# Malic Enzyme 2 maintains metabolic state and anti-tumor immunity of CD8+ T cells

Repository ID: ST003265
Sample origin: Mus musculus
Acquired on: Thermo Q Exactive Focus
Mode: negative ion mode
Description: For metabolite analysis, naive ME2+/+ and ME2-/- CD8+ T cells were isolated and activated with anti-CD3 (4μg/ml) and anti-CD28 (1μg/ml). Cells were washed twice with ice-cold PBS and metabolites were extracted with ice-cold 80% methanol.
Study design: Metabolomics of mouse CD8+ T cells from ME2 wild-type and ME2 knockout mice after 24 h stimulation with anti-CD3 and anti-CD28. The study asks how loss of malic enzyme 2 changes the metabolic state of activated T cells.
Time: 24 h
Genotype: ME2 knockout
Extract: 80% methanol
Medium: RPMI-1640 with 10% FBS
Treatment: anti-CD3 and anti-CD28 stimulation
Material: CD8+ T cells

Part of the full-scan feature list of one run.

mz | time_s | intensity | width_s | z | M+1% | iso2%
173.958 | 1067 | 2.8e5 | 119 | - | - | -
118.993 | 1067 | 1.3e5 | 54 | - | - | -
106.041 | 1068 | 5.2e5 | 4 | - | - | -
75.009 | 1068 | 4.5e5 | 40 | - | - | -
202.027 | 1068 | 4.2e5 | 11 | - | - | -
178.984 | 1068 | 2.0e5 | 33 | - | - | -
176.984 | 1070 | 7.9e5 | 5 | - | - | -
115.040 | 1070 | 7.2e5 | 8 | - | - | -
121.014 | 1072 | 1.5e5 | 39 | - | - | -
155.002 | 1074 | 6.6e5 | 14 | - | - | -
121.030 | 1075 | 1.1e6 | 13 | - | - | -
176.984 | 1075 | 7.6e5 | 13 | - | - | -
115.040 | 1075 | 7.4e5 | 21 | - | - | -
96.978 | 1075 | 3.0e5 | 272 | - | - | -
106.041 | 1076 | 7.5e5 | 3 | - | - | -
146.966 | 1077 | 8.8e5 | 20 | - | - | -
109.041 | 1077 | 2.0e5 | 5 | - | - | -
131.083 | 1078 | 7.6e5 | 5 | - | - | -
178.973 | 1078 | 4.0e5 | 17 | - | - | -
203.023 | 1079 | 5.9e5 | 230 | - | - | -
154.948 | 1081 | 8.0e5 | 9 | - | - | -
131.083 | 1081 | 5.9e5 | 12 | - | - | -
106.041 | 1081 | 2.6e5 | 4 | - | - | -
219.000 | 1082 | 1.5e5 | 295 | - | - | -
202.027 | 1083 | 4.6e5 | 19 | - | - | -
178.984 | 1084 | 1.8e5 | 10 | - | - | -
76.970 | 1085 | 1.7e6 | 26 | - | - | -
201.021 | 1086 | 3.2e5 | 23 | - | - | -
172.958 | 1089 | 2.3e6 | 31 | - | - | -
155.002 | 1091 | 6.5e5 | 23 | - | - | -
202.027 | 1091 | 4.2e5 | 13 | - | - | -
178.984 | 1092 | 1.8e5 | 37 | - | - | -
78.959 | 1094 | 1.7e6 | 4 | - | - | -
106.041 | 1094 | 8.8e5 | 4 | - | - | -
83.025 | 1094 | 7.9e5 | 26 | - | - | -
109.041 | 1094 | 1.8e5 | 6 | - | - | -
115.040 | 1096 | 7.1e5 | 4 | - | - | -
78.959 | 1098 | 1.5e6 | 7 | - | - | -
154.948 | 1098 | 8.5e5 | 13 | - | - | -
115.040 | 1100 | 7.3e5 | 5 | - | - | -
76.970 | 1101 | 1.3e6 | 6 | - | - | -
130.088 | 1101 | 3.5e5 | 27 | 1 | 10 | -
141.016 | 1101 | 3.2e5 | 8 | - | - | -
201.021 | 1101 | 2.6e5 | 16 | - | - | -
75.009 | 1102 | 4.3e5 | 24 | - | - | -
78.959 | 1106 | 1.6e6 | 10 | - | - | -
176.984 | 1106 | 6.9e5 | 8 | - | - | -
262.908 | 1106 | 1.4e5 | 69 | - | - | -
166.984 | 1107 | 4.4e5 | 105 | - | - | -
179.039 | 1107 | 2.9e5 | 37 | - | - | -
121.030 | 1109 | 1.0e6 | 25 | - | - | -
154.948 | 1110 | 8.5e5 | 8 | - | - | -
146.966 | 1110 | 8.0e5 | 67 | - | - | -
138.020 | 1110 | 4.4e5 | 27 | - | - | -
132.982 | 1110 | 5.5e5 | 76 | - | - | -
155.002 | 1111 | 6.8e5 | 11 | - | - | -
176.984 | 1112 | 5.8e5 | 5 | - | - | -
78.959 | 1115 | 1.5e6 | 8 | - | - | -
115.040 | 1115 | 7.5e5 | 15 | - | - | -
83.025 | 1118 | 8.2e5 | 25 | - | - | -
106.041 | 1118 | 6.7e5 | 4 | - | - | -
115.040 | 1119 | 7.5e5 | 4 | - | - | -
155.002 | 1120 | 6.4e5 | 15 | - | - | -
129.056 | 1120 | 4.6e5 | 152 | - | - | -
176.984 | 1120 | 6.5e5 | 8 | - | - | -
95.980 | 1120 | 4.6e5 | 380 | - | - | -
130.088 | 1123 | 3.5e5 | 89 | - | - | -
76.970 | 1124 | 1.5e6 | 7 | - | - | -
202.027 | 1124 | 4.6e5 | 28 | - | - | -
259.928 | 1124 | 2.1e5 | 199 | - | - | -
176.984 | 1126 | 6.2e5 | 7 | - | - | -
83.025 | 1127 | 7.3e5 | 5 | - | - | -
172.958 | 1128 | 2.3e6 | 20 | - | - | -
78.959 | 1128 | 1.5e6 | 33 | - | - | -
176.936 | 1129 | 1.7e6 | 153 | - | - | -
73.030 | 1130 | 6.4e5 | 32 | - | - | -
157.087 | 1130 | 3.1e5 | 235 | - | - | -
260.925 | 1131 | 2.5e5 | 215 | - | - | -
121.030 | 1131 | 1.0e6 | 32 | - | - | -
91.030 | 1131 | 1.3e5 | 6 | - | - | -
194.982 | 1135 | 1.4e5 | 188 | - | - | -
258.927 | 1136 | 1.6e6 | 213 | - | - | -
76.970 | 1136 | 1.5e6 | 11 | - | - | -
178.984 | 1136 | 1.8e5 | 13 | - | - | -
176.984 | 1137 | 6.7e5 | 15 | - | - | -
75.009 | 1139 | 5.2e5 | 22 | - | - | -
254.962 | 1140 | 1.5e5 | 66 | - | - | -
154.948 | 1143 | 9.8e5 | 4 | - | - | -
138.020 | 1144 | 4.8e5 | 15 | 1 | 11 | -
176.984 | 1146 | 5.8e5 | 5 | - | - | -
115.040 | 1150 | 7.5e5 | 5 | - | - | -
73.030 | 1150 | 5.6e5 | 13 | - | - | -
174.947 | 1150 | 3.7e5 | 145 | - | - | -
109.041 | 1150 | 2.0e5 | 7 | - | - | -
121.030 | 1151 | 1.0e6 | 15 | - | - | -
154.948 | 1151 | 9.2e5 | 12 | - | - | -
78.959 | 1152 | 1.5e6 | 14 | - | - | -
155.002 | 1152 | 6.9e5 | 13 | - | - | -
274.904 | 1152 | 2.2e5 | 123 | - | - | -
83.025 | 1153 | 9.2e5 | 26 | - | - | -
